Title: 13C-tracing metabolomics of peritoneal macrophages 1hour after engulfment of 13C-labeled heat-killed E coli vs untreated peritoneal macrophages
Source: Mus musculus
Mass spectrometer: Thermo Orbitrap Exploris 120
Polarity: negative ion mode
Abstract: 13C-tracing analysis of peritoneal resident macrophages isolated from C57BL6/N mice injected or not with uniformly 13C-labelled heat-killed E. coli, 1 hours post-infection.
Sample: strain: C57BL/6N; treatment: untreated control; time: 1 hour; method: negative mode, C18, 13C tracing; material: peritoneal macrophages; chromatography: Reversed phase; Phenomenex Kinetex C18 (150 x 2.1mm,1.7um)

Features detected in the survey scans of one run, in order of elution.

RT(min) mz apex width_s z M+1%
3.71 758.498 1.7e5 2 - -
3.71 317.161 1.7e5 6 - -
3.71 261.134 1.6e5 6 - -
3.71 359.135 1.5e5 5 - -
3.71 301.166 1.5e5 6 - -
3.71 387.166 1.4e5 2 - -
3.71 357.192 1.4e5 4 - -
3.71 197.082 1.3e5 6 - -
3.71 132.030 1.3e5 2 - -
3.71 389.182 1.3e5 3 - -
3.71 299.186 1.2e5 8 - -
3.71 357.156 1.1e5 4 - -
3.71 746.514 5.4e5 3 - -
3.71 243.124 3.5e5 5 - -
3.71 425.185 3.2e5 2 - -
3.71 157.087 3.0e5 7 - -
3.71 774.545 2.9e5 4 - -
3.71 698.513 2.5e5 3 1 46
3.71 289.093 2.5e5 4 - -
3.71 764.523 2.4e5 4 - -
3.71 99.045 2.0e5 5 - -
3.71 233.103 2.0e5 5 - -
3.71 596.526 2.0e5 2 - -
3.71 757.915 1.9e5 2 2 70
3.71 389.296 1.9e5 1 - -
3.71 866.592 1.8e5 2 - -
3.71 808.513 1.8e5 2 - -
3.71 359.171 1.6e5 5 - -
3.71 819.496 1.6e5 5 - -
3.71 170.046 1.5e5 2 - -
3.71 113.024 1.5e5 7 - -
3.71 778.597 1.4e5 2 - -
3.71 273.171 1.4e5 4 - -
3.71 829.972 1.3e5 1 - -
3.71 359.208 1.3e5 2 - -
3.71 345.192 1.1e5 2 - -
3.71 80.280 1.1e5 1 - -
3.72 617.482 8.0e5 1 1 36
3.72 351.203 7.2e5 2 - -
3.72 844.608 5.9e5 2 1 58
3.72 846.623 5.7e5 2 1 50
3.72 375.070 5.3e5 2 - -
3.72 871.691 5.2e5 2 1 55
3.72 299.099 4.6e5 39 - -
3.72 737.537 4.5e5 2 1 54
3.72 449.295 4.1e5 2 - -
3.72 687.579 4.0e5 2 1 56
3.72 804.613 3.7e5 2 1 56
3.72 840.576 3.5e5 2 1 41
3.72 776.543 3.2e5 3 1 56
3.72 399.114 3.1e5 2 - -
3.72 459.327 3.1e5 2 - -
3.72 389.293 2.9e5 2 - -
3.72 842.592 2.6e5 2 - -
3.72 373.054 2.5e5 4 - -
3.72 802.560 2.3e5 3 - -
3.72 309.280 2.3e5 2 - -
3.72 778.560 2.2e5 3 - -
3.72 547.422 2.0e5 2 - -
3.72 339.093 1.9e5 2 - -
3.72 845.675 1.8e5 2 - -
3.72 579.358 1.8e5 2 - -
3.72 852.613 1.7e5 2 - -
3.72 789.613 1.6e5 2 - -
3.72 337.078 1.6e5 2 - -
3.72 403.198 1.5e5 3 - -
3.72 857.676 1.4e5 2 - -
3.72 582.511 1.4e5 2 - -
3.72 830.628 1.4e5 2 - -
3.72 500.278 1.2e5 2 - -
3.72 291.072 1.2e5 2 - -
3.72 285.171 1.0e5 3 - -
3.72 747.566 5.0e5 3 1 42
3.72 804.577 3.2e5 2 1 68
3.72 868.607 2.1e5 2 1 60
3.72 765.913 2.0e5 2 2 106
3.72 134.047 1.9e5 3 - -
3.72 830.592 1.9e5 3 - -
3.72 245.139 1.6e5 5 - -
3.72 138.971 1.5e5 2 - -
3.72 431.229 1.3e5 2 - -
3.72 843.660 1.2e5 2 3 140
3.72 84.621 1.2e5 2 - -
3.72 341.197 1.1e5 21 - -
3.73 173.082 6.5e5 4 - -
3.73 377.086 2.3e5 2 - -
3.73 401.130 2.3e5 2 - -
3.73 341.109 1.9e5 2 - -
3.73 736.513 8.3e4 2 - -
3.73 201.113 3.1e5 4 - -
3.74 285.083 1.7e5 2 - -
3.74 343.995 1.1e5 2 - -
3.74 156.991 7.4e5 2 - -
3.74 223.020 4.4e5 2 - -
3.74 146.966 4.3e5 2 - -
3.74 172.958 2.8e5 8 - -
3.74 305.023 2.5e5 1 - -
3.74 230.028 2.1e5 1 - -
3.74 234.976 2.0e5 2 - -
3.74 235.974 1.5e5 2 - -
